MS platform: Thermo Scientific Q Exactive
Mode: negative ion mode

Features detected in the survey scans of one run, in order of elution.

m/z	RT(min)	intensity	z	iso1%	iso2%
299.119	2.72	1.6e5	-	-	-
192.066	2.72	1.1e5	-	-	-
436.141	2.73	1.7e5	-	-	-
95.980	2.73	3.6e5	-	-	-
183.004	2.73	1.2e5	-	-	-
375.238	2.73	1.1e5	-	-	-
118.918	2.73	1.1e5	-	-	-
268.080	2.73	1.1e5	-	-	-
92.025	2.74	2.7e5	-	-	-
201.113	2.74	2.0e5	-	-	-
175.124	2.74	1.7e5	-	-	-
167.038	2.74	1.5e5	-	-	-
101.981	2.74	1.2e5	-	-	-
329.190	2.74	3.9e5	-	-	-
146.966	2.74	3.0e5	-	-	-
231.992	2.74	2.7e5	-	-	-
166.040	2.74	1.8e5	-	-	-
359.207	2.74	1.6e5	-	-	-
226.061	2.74	1.3e5	-	-	-
198.113	2.74	1.3e5	-	-	-
110.025	2.74	1.2e5	-	-	-
265.137	2.75	7.7e5	2	16	-
172.958	2.75	2.6e5	-	-	-
385.093	2.75	1.8e5	-	-	-
149.009	2.75	1.3e5	-	-	-
182.825	2.75	1.1e5	-	-	-
432.341	2.75	1.1e5	-	-	-
93.034	2.75	4.2e5	-	-	-
506.219	2.75	3.3e5	1	33	-
165.894	2.75	1.8e5	-	-	-
252.884	2.75	1.5e5	-	-	-
489.343	2.75	1.2e5	-	-	-
237.077	2.76	6.5e5	1	14	-
137.024	2.76	3.5e5	-	-	-
154.014	2.76	2.3e5	-	-	-
163.896	2.76	1.8e5	-	-	-
405.286	2.77	4.9e5	1	25	-
76.970	2.77	3.7e5	-	-	-
461.312	2.77	3.1e5	1	27	-
113.024	2.77	1.7e5	-	-	-
363.147	2.77	1.4e5	-	-	-
455.316	2.77	1.1e5	-	-	-
307.158	2.77	7.1e5	1	19	-
431.337	2.77	4.1e5	-	-	-
167.035	2.77	1.7e5	-	-	-
254.882	2.77	1.5e5	-	-	-
260.034	2.77	1.4e5	-	-	-
479.374	2.77	1.2e5	-	-	-
91.030	2.78	2.6e5	-	-	-
82.041	2.78	1.3e5	-	-	-
388.064	2.78	1.1e5	-	-	-
109.041	2.79	4.1e5	-	-	-
82.030	2.79	2.1e5	-	-	-
132.057	2.79	1.9e5	-	-	-
84.009	2.79	1.8e5	-	-	-
124.052	2.79	1.4e5	-	-	-
116.051	2.79	1.2e5	-	-	-
120.057	2.79	1.2e5	-	-	-
277.155	2.79	4.9e5	1	17	-
483.232	2.79	1.9e5	-	-	-
175.025	2.79	1.8e5	-	-	-
485.231	2.79	1.6e5	1	50	-
215.165	2.79	1.6e5	-	-	-
241.039	2.79	1.3e5	-	-	-
489.213	2.79	1.2e5	-	-	-
488.247	2.80	4.0e5	1	29	-
466.302	2.80	2.3e5	-	-	-
448.216	2.80	1.6e5	1	41	-
421.259	2.80	3.2e5	1	32	-
478.226	2.80	2.7e5	-	-	-
313.238	2.80	2.0e5	-	-	-
108.022	2.80	1.9e5	-	-	-
264.073	2.80	1.4e5	-	-	-
577.374	2.80	1.3e5	1	46	-
534.250	2.80	1.2e5	-	-	-
264.625	2.81	3.1e5	2	44	-
478.188	2.81	2.0e5	1	36	-
174.059	2.81	1.8e5	-	-	-
184.025	2.81	1.6e5	-	-	-
460.216	2.81	1.1e5	-	-	-
264.631	2.82	3.7e5	-	-	-
345.191	2.82	1.2e5	-	-	-
464.248	2.82	1.2e5	-	-	-
461.249	2.83	3.9e5	2	53	-
140.035	2.83	1.6e5	-	-	-
490.264	2.83	1.4e5	-	-	-
461.181	2.83	1.3e5	-	-	-
146.025	2.83	6.2e5	-	-	-
96.045	2.83	1.1e5	-	-	-
187.134	2.84	5.4e5	1	11	-
462.232	2.84	1.2e5	-	-	-
574.268	2.84	9.1e5	1	34	-
467.155	2.84	8.8e5	1	26	-
171.102	2.84	5.3e5	1	11	-
513.900	2.84	2.1e5	-	-	-
113.061	2.84	1.5e5	-	-	-
503.706	2.84	1.2e5	-	-	-
536.265	2.85	2.2e5	1	33	-
166.062	2.85	2.1e5	-	-	-
361.223	2.85	1.9e5	-	-	-
580.256	2.85	1.4e5	-	-	-
270.618	2.85	1.3e5	-	-	-
299.026	2.85	1.2e5	-	-	-
99.045	2.85	1.9e5	-	-	-
263.140	2.85	1.3e5	-	-	-
209.045	2.86	5.5e5	-	-	-
150.056	2.86	3.3e5	-	-	-
514.664	2.86	1.9e5	1	30	-
347.207	2.86	1.8e5	-	-	-
297.170	2.86	1.5e5	-	-	-
241.108	2.86	1.4e5	-	-	-
260.104	2.86	3.4e5	-	-	-
194.057	2.86	1.9e5	-	-	-
513.917	2.86	1.8e5	-	-	-
188.905	2.86	1.3e5	-	-	-
436.216	2.86	1.2e5	-	-	-
118.041	2.87	1.7e5	-	-	-
189.140	2.87	1.2e5	-	-	-
178.027	2.87	1.2e5	-	-	-
333.192	2.87	2.3e5	-	-	-
357.061	2.87	2.2e5	-	-	-
293.143	2.87	2.2e5	-	-	-
359.166	2.87	1.3e5	-	-	-
452.173	2.87	1.2e5	-	-	-
906.483	2.87	1.2e5	-	-	-
391.192	2.88	5.8e5	1	24	-
471.118	2.88	5.7e5	1	24	97
243.171	2.88	1.2e5	-	-	-
206.082	2.88	3.7e5	-	-	-
339.652	2.88	2.4e5	-	-	-
591.354	2.88	1.7e5	1	42	-
148.077	2.88	1.4e5	-	-	-
572.243	2.88	1.4e5	-	-	-
200.050	2.88	1.3e5	-	-	-
367.212	2.88	1.3e5	-	-	-
449.198	2.89	2.5e5	-	-	-
408.185	2.89	2.5e5	-	-	-
160.044	2.89	3.9e5	-	-	-
412.217	2.89	2.1e5	-	-	-
425.154	2.89	1.9e5	1	40	-
338.121	2.89	1.8e5	-	-	-
319.027	2.89	1.5e5	-	-	-
283.050	2.89	1.2e5	-	-	-
504.242	2.89	1.1e5	-	-	-
147.066	2.90	4.8e5	-	-	-
510.696	2.90	3.2e5	2	41	-
604.322	2.90	3.1e5	1	38	-
228.044	2.90	2.4e5	-	-	-
584.356	2.90	2.4e5	1	35	-
271.625	2.90	2.3e5	2	41	-
340.660	2.90	1.5e5	2	61	-
485.092	2.90	1.3e5	-	-	-
541.149	2.90	1.2e5	-	-	-
363.202	2.90	1.2e5	-	-	-
439.283	2.90	1.2e5	-	-	-
514.651	2.90	1.2e5	-	-	-
345.087	2.90	1.2e5	-	-	-
172.040	2.91	9.5e5	1	10	-
98.025	2.91	6.1e5	-	-	-
317.161	2.91	4.1e5	1	16	-
449.174	2.91	3.5e5	1	29	30
167.061	2.91	2.3e5	-	-	-
393.278	2.91	2.3e5	1	27	29
174.056	2.91	2.2e5	-	-	-
375.122	2.91	1.6e5	-	-	-
245.139	2.91	1.4e5	-	-	-
285.207	2.91	1.3e5	-	-	-
384.185	2.91	1.2e5	-	-	-
278.153	2.91	1.2e5	-	-	-
354.134	2.91	1.2e5	-	-	-
319.176	2.91	4.0e5	1	20	-
331.142	2.91	3.2e5	2	28	-
231.124	2.91	2.2e5	-	-	-
245.093	2.91	1.4e5	-	-	-
460.270	2.91	1.2e5	-	-	-
257.176	2.91	1.1e5	-	-	-
645.304	2.91	1.1e5	-	-	-
434.162	2.91	1.1e5	-	-	-
305.160	2.92	3.8e5	-	-	-
172.098	2.92	2.9e5	-	-	-
351.102	2.92	2.7e5	-	-	-
584.383	2.92	2.6e5	-	-	-
628.362	2.92	2.3e5	-	-	-
526.293	2.92	2.1e5	-	-	-
440.162	2.92	1.9e5	-	-	-
568.362	2.92	1.9e5	-	-	-
342.097	2.92	1.8e5	-	-	-
377.218	2.92	1.7e5	-	-	-
435.202	2.92	1.7e5	-	-	-
597.305	2.92	1.4e5	-	-	-
479.298	2.92	1.1e5	-	-	-
159.056	2.92	4.6e5	-	-	-
178.051	2.92	3.5e5	-	-	-
204.066	2.92	2.3e5	-	-	-
275.150	2.92	2.2e5	-	-	-
229.155	2.92	2.0e5	-	-	-
158.082	2.92	1.9e5	-	-	-
190.051	2.92	1.4e5	-	-	-
559.318	2.92	1.4e5	-	-	-
241.030	2.92	1.3e5	-	-	-
411.158	2.92	1.3e5	-	-	-
620.333	2.92	1.2e5	-	-	-
663.291	2.92	1.2e5	-	-	-
224.068	2.93	5.3e5	-	-	-
231.077	2.93	4.9e5	1	18	-
462.286	2.93	4.2e5	1	30	-
476.278	2.93	3.5e5	1	29	-
423.166	2.93	3.2e5	-	-	-
643.289	2.93	2.8e5	1	37	-
685.200	2.93	2.5e5	1	47	-
443.164	2.93	1.9e5	-	-	-
458.139	2.93	1.7e5	-	-	-
387.079	2.93	1.3e5	-	-	-
509.344	2.93	1.2e5	-	-	-
576.286	2.93	1.1e5	-	-	-
307.112	2.93	7.8e5	1	18	-
462.989	2.93	4.9e5	-	-	-
528.309	2.93	4.3e5	1	37	-
632.301	2.93	4.1e5	1	39	-
568.268	2.93	3.6e5	1	32	-
524.299	2.93	3.2e5	1	36	-
74.940	2.93	2.7e5	-	-	-
239.032	2.93	2.5e5	-	-	-
544.268	2.93	2.4e5	-	-	-
333.111	2.93	2.4e5	-	-	-
504.310	2.93	2.4e5	1	35	-
149.001	2.93	2.2e5	-	-	-
531.124	2.93	2.2e5	1	26	80
458.348	2.93	1.6e5	-	-	-
358.980	2.93	1.6e5	-	-	-
571.288	2.93	1.5e5	-	-	-
258.055	2.93	1.5e5	-	-	-
517.989	2.93	1.5e5	-	-	-
335.171	2.93	1.4e5	-	-	-
552.330	2.93	1.3e5	-	-	-
506.325	2.93	1.2e5	-	-	-
214.988	2.93	1.2e5	-	-	-
540.331	2.93	1.2e5	-	-	-
127.943	2.93	1.1e5	-	-	-
484.364	2.93	1.1e5	-	-	-
464.302	2.94	8.5e5	1	34	-
89.970	2.94	5.5e5	-	-	-
301.982	2.94	5.5e5	-	-	-
303.980	2.94	4.5e5	-	-	-
661.276	2.94	4.3e5	1	31	-
478.294	2.94	3.8e5	-	-	-
460.992	2.94	3.5e5	-	-	-
464.986	2.94	3.5e5	-	-	-
356.983	2.94	3.1e5	-	-	-
125.946	2.94	3.0e5	-	-	-
250.976	2.94	2.8e5	-	-	-
123.949	2.94	2.7e5	-	-	-
409.986	2.94	2.6e5	-	-	-
595.289	2.94	2.6e5	-	-	-
544.317	2.94	2.1e5	1	30	-
407.989	2.94	2.1e5	-	-	-
106.923	2.94	1.6e5	-	-	-
466.983	2.94	1.6e5	-	-	-
199.970	2.94	1.5e5	-	-	-
328.484	2.94	1.5e5	-	-	-
411.983	2.94	1.4e5	-	-	-
478.121	2.94	1.3e5	-	-	-
297.134	2.94	1.1e5	-	-	-
634.318	2.94	1.1e5	-	-	-
470.281	2.94	1.1e5	-	-	-
248.979	2.95	4.6e5	-	-	-
354.986	2.95	3.0e5	-	-	-
508.341	2.95	2.7e5	-	-	-
498.264	2.95	2.1e5	-	-	-
329.483	2.95	2.1e5	-	-	-
355.984	2.95	1.6e5	-	-	-
303.013	2.95	1.6e5	-	-	-
229.134	2.95	1.2e5	-	-	-
496.268	2.95	1.1e5	-	-	-
87.973	2.95	7.1e5	-	-	-
144.970	2.95	4.3e5	-	-	-
299.985	2.95	2.9e5	-	-	-
246.982	2.95	2.6e5	-	-	-
534.305	2.95	1.5e5	-	-	-
330.481	2.95	1.4e5	-	-	-
303.145	2.95	1.2e5	-	-	-
305.977	2.96	1.7e5	-	-	-
108.920	2.96	1.5e5	-	-	-
352.989	2.96	1.1e5	-	-	-
515.992	2.96	1.8e5	-	-	-
513.995	2.96	1.1e5	-	-	-
197.973	2.97	7.1e5	-	-	-
164.836	2.97	3.5e5	-	-	-
201.802	2.97	2.4e5	-	-	-
200.931	3.03	1.2e5	-	-	-
162.839	3.06	7.7e5	-	-	-
99.009	3.06	2.0e5	-	-	-
131.035	3.08	1.5e5	-	-	-
478.121	3.11	1.1e5	-	-	-
241.073	3.11	2.4e5	-	-	-
442.144	3.11	2.0e5	-	-	-
378.133	3.11	1.5e5	-	-	-
122.025	3.12	2.7e5	-	-	-
169.017	3.12	1.7e5	-	-	-
113.024	3.13	1.2e5	-	-	-
103.040	3.14	1.9e5	-	-	-
95.025	3.16	7.4e5	1	6	-
136.877	3.16	1.8e5	-	-	-
273.066	3.16	1.2e5	-	-	-
122.025	3.17	2.6e5	-	-	-
74.962	3.17	1.5e5	-	-	-
113.022	3.17	1.4e5	-	-	-
108.996	3.17	2.7e5	-	-	-
155.866	3.17	1.7e5	-	-	-
201.025	3.17	1.5e5	-	-	-
158.847	3.17	1.2e5	-	-	-
224.067	3.18	5.2e5	1	10	-
201.802	3.18	3.5e5	-	-	-
153.868	3.18	2.7e5	-	-	-
193.815	3.18	1.7e5	-	-	-
303.146	3.18	1.4e5	-	-	-
137.036	3.18	1.2e5	-	-	-
305.056	3.18	1.2e5	-	-	-
135.051	3.19	2.1e5	-	-	-
172.958	3.19	1.4e5	-	-	-
116.973	3.19	4.0e5	-	-	-
99.006	3.19	3.5e5	-	-	-
156.991	3.19	3.3e5	-	-	-
138.875	3.19	2.0e5	-	-	-
132.900	3.19	1.9e5	-	-	-
260.044	3.19	1.3e5	-	-	-
515.102	3.20	4.6e5	1	22	-
214.988	3.20	1.2e5	-	-	-
330.919	3.20	4.3e5	-	-	-
162.842	3.20	3.8e5	-	-	-
164.839	3.20	3.3e5	-	-	-
220.971	3.20	1.8e5	-	-	-
119.947	3.22	1.9e5	-	-	-
166.984	3.22	1.4e5	-	-	-
130.889	3.22	1.8e5	-	-	-
122.025	3.23	2.7e5	-	-	-
250.981	3.23	2.0e5	-	-	-
166.835	3.23	1.3e5	-	-	-
209.934	3.23	1.2e5	-	-	-
210.931	3.23	4.4e5	-	-	-
276.978	3.23	2.9e5	-	-	-
128.892	3.23	1.7e5	-	-	-
278.975	3.23	1.3e5	-	-	-
155.911	3.24	3.1e5	-	-	-
175.001	3.24	2.0e5	-	-	-
152.884	3.24	1.7e5	-	-	-
182.930	3.24	2.8e5	1	15	-
333.111	3.24	1.6e5	-	-	-
173.004	3.25	5.2e5	-	-	-
258.921	3.25	1.3e5	-	-	-
157.908	3.25	2.6e5	-	-	-
184.927	3.26	1.4e5	-	-	-
150.886	3.27	1.6e5	-	-	-
312.908	3.28	2.2e5	-	-	-
137.892	3.28	1.4e5	-	-	-
268.801	3.28	1.4e5	-	-	-
130.957	3.31	5.4e5	-	-	-
97.041	3.31	2.0e5	-	-	-
91.030	3.31	1.6e5	-	-	-
108.902	3.33	1.5e5	-	-	-
198.954	3.33	1.2e5	-	-	-
96.922	3.34	3.7e5	-	-	-
332.916	3.34	1.8e5	-	-	-
128.999	3.34	1.3e5	-	-	-
110.899	3.37	1.1e5	-	-	-
119.980	3.39	1.2e5	-	-	-
122.025	3.43	2.1e5	-	-	-
117.983	3.45	1.7e5	-	-	-
142.973	3.48	8.3e5	-	-	-
460.992	3.48	1.5e5	-	-	-
140.976	3.49	8.7e5	-	-	-
193.979	3.49	7.0e5	-	-	-
197.973	3.49	4.7e5	-	-	-
89.970	3.49	2.6e5	-	-	-
248.979	3.49	2.1e5	-	-	-
301.982	3.49	1.8e5	-	-	-
464.986	3.49	1.6e5	-	-	-
123.949	3.49	1.5e5	-	-	-
246.982	3.49	1.4e5	-	-	-
144.970	3.49	2.7e5	-	-	-
462.989	3.49	2.1e5	-	-	-
303.979	3.49	1.6e5	-	-	-
125.946	3.50	1.5e5	-	-	-
250.976	3.51	1.3e5	-	-	-
87.973	3.51	3.3e5	-	-	-
244.137	3.52	1.3e5	-	-	-
242.122	3.52	1.1e5	1	19	-
158.126	3.52	1.4e5	-	-	-
131.035	3.55	1.2e5	-	-	-
330.919	3.56	3.5e5	-	-	-
276.978	3.57	1.6e5	1	22	44
135.895	3.58	4.2e5	1	6	34
208.934	3.58	4.2e5	-	-	-
138.875	3.58	2.6e5	-	-	-
122.025	3.58	2.1e5	-	-	-
332.916	3.58	1.5e5	1	16	-
136.877	3.59	2.3e5	-	-	-
210.931	3.59	1.7e5	-	-	-
96.977	3.59	1.2e5	-	-	-
76.970	3.59	2.2e5	-	-	-
